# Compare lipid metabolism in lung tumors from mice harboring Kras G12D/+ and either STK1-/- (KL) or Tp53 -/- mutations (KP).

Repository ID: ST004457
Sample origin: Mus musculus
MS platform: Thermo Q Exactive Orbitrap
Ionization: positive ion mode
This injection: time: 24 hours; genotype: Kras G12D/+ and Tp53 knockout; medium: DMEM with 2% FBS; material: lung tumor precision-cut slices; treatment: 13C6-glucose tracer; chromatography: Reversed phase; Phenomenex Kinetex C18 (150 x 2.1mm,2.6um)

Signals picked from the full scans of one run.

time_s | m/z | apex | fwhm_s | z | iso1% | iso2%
774 | 1341.888 | 1.6e6 | 9 | 1 | 56 | -
774 | 868.661 | 1.5e6 | 19 | 1 | 68 | 29
774 | 1564.227 | 9.4e5 | 8 | - | - | -
774 | 802.677 | 7.7e5 | 4 | - | - | -
774 | 835.656 | 1.8e6 | 8 | - | - | -
774 | 1649.293 | 1.7e6 | 4 | - | - | -
774 | 805.679 | 1.3e6 | 6 | 1 | 58 | -
774 | 570.508 | 9.7e5 | 8 | - | - | -
774 | 1545.233 | 7.6e5 | 3 | - | - | -
775 | 712.569 | 9.8e5 | 9 | - | - | -
775 | 783.600 | 8.8e5 | 7 | 1 | 74 | -
775 | 655.565 | 7.6e5 | 6 | - | - | -
775 | 808.621 | 6.6e5 | 5 | - | - | -
775 | 1591.246 | 6.3e5 | 3 | - | - | -
775 | 849.623 | 9.2e5 | 7 | - | - | -
775 | 889.700 | 7.6e5 | 9 | 1 | 73 | -
775 | 605.527 | 6.4e5 | 9 | - | - | -
776 | 716.522 | 6.9e5 | 18 | - | - | -
777 | 757.707 | 7.5e6 | 11 | 1 | 51 | 13
777 | 846.637 | 6.7e5 | 6 | - | - | -
777 | 567.498 | 1.8e6 | 7 | 1 | 39 | -
777 | 820.583 | 8.9e5 | 7 | 1 | 73 | -
777 | 1136.802 | 8.0e5 | 3 | - | - | -
777 | 1361.863 | 6.4e5 | 9 | 1 | 73 | -
778 | 1339.882 | 4.8e6 | 9 | 1 | 80 | -
778 | 862.631 | 3.8e6 | 7 | 1 | 40 | -
778 | 854.719 | 1.4e6 | 10 | 1 | 51 | -
778 | 954.723 | 1.1e6 | 5 | 1 | 54 | -
778 | 666.639 | 8.6e5 | 7 | - | - | -
778 | 696.613 | 5.1e6 | 5 | 1 | 33 | -
778 | 828.691 | 3.5e6 | 5 | 1 | 60 | -
778 | 760.621 | 2.3e6 | 9 | 1 | 54 | -
778 | 678.603 | 2.0e6 | 5 | 1 | 62 | -
778 | 589.480 | 1.4e6 | 7 | - | - | -
778 | 756.552 | 7.6e5 | 26 | - | - | -
779 | 776.598 | 1.4e6 | 7 | 1 | 34 | -
779 | 612.592 | 9.8e5 | 6 | 1 | 37 | -
779 | 703.574 | 1.9e6 | 13 | - | - | -
779 | 826.631 | 1.6e6 | 8 | 1 | 72 | -
779 | 520.472 | 1.3e6 | 5 | - | - | -
779 | 743.577 | 7.2e5 | 10 | - | - | -
779 | 538.519 | 6.5e5 | 12 | - | - | -
779 | 512.197 | 6.5e5 | 7 | - | - | -
780 | 644.523 | 5.0e6 | 5 | 1 | 36 | -
780 | 626.513 | 2.5e6 | 5 | 1 | 44 | -
780 | 623.503 | 2.4e6 | 5 | 1 | 46 | -
780 | 855.810 | 1.3e6 | 12 | - | - | -
780 | 641.513 | 4.8e6 | 5 | 1 | 48 | -
780 | 775.594 | 3.5e6 | 8 | - | - | -
780 | 812.617 | 3.2e6 | 6 | - | - | -
780 | 666.505 | 2.4e6 | 5 | 1 | 40 | -
780 | 663.495 | 2.2e6 | 6 | 1 | 48 | -
780 | 573.487 | 8.2e5 | 12 | - | - | -
780 | 915.666 | 6.3e5 | 7 | - | - | -
781 | 562.555 | 3.4e6 | 5 | 1 | 41 | -
781 | 616.529 | 3.3e6 | 6 | 1 | 45 | -
781 | 836.614 | 2.8e6 | 12 | 1 | 60 | -
781 | 917.673 | 1.3e6 | 6 | 1 | 83 | 55
781 | 913.805 | 8.1e5 | 20 | - | - | -
781 | 927.732 | 8.0e5 | 17 | - | - | -
781 | 704.578 | 7.7e5 | 19 | - | - | -
781 | 590.514 | 7.6e5 | 5 | - | - | -
781 | 845.608 | 7.4e5 | 37 | - | - | -
781 | 945.712 | 6.6e5 | 14 | - | - | -
781 | 580.566 | 2.9e6 | 5 | 1 | 37 | -
781 | 864.707 | 2.8e6 | 12 | 1 | 66 | 19
781 | 788.544 | 1.5e6 | 22 | - | - | -
781 | 851.710 | 1.3e6 | 15 | - | - | -
781 | 910.821 | 1.3e6 | 19 | - | - | -
781 | 531.462 | 1.1e6 | 23 | - | - | -
781 | 846.600 | 9.5e5 | 7 | 1 | 60 | -
781 | 594.582 | 8.6e5 | 6 | - | - | -
781 | 810.636 | 7.7e5 | 5 | - | - | -
781 | 978.750 | 7.4e5 | 15 | - | - | -
781 | 762.528 | 7.1e5 | 25 | - | - | -
782 | 888.647 | 2.2e6 | 6 | - | - | -
782 | 804.625 | 8.9e5 | 10 | - | - | -
782 | 809.743 | 7.5e5 | 15 | - | - | -
782 | 952.825 | 6.7e5 | 20 | - | - | -
782 | 640.602 | 1.6e6 | 17 | 1 | 64 | -
782 | 978.848 | 8.4e5 | 27 | - | - | -
783 | 926.792 | 3.9e6 | 17 | - | - | -
783 | 972.792 | 3.8e6 | 14 | - | - | -
783 | 928.734 | 3.2e6 | 14 | 1 | 63 | -
783 | 929.835 | 1.8e6 | 23 | 1 | 49 | -
783 | 941.698 | 9.4e5 | 11 | - | - | -
783 | 979.851 | 9.0e5 | 9 | 1 | 55 | -
783 | 852.712 | 8.1e5 | 18 | - | - | -
783 | 896.683 | 6.8e5 | 4 | 1 | 79 | -
783 | 638.607 | 6.4e5 | 5 | - | - | -
783 | 776.616 | 6.0e6 | 7 | 1 | 47 | 17
783 | 848.652 | 2.6e6 | 14 | 1 | 57 | 14
783 | 808.739 | 1.5e6 | 14 | - | - | -
783 | 889.651 | 1.2e6 | 8 | - | - | -
783 | 911.825 | 1.1e6 | 10 | - | - | -
783 | 944.709 | 1.1e6 | 12 | - | - | -
783 | 695.652 | 8.2e5 | 21 | - | - | -
783 | 628.528 | 7.6e5 | 5 | - | - | -
783 | 879.722 | 6.3e5 | 8 | - | - | -
784 | 976.805 | 1.1e6 | 14 | - | - | -
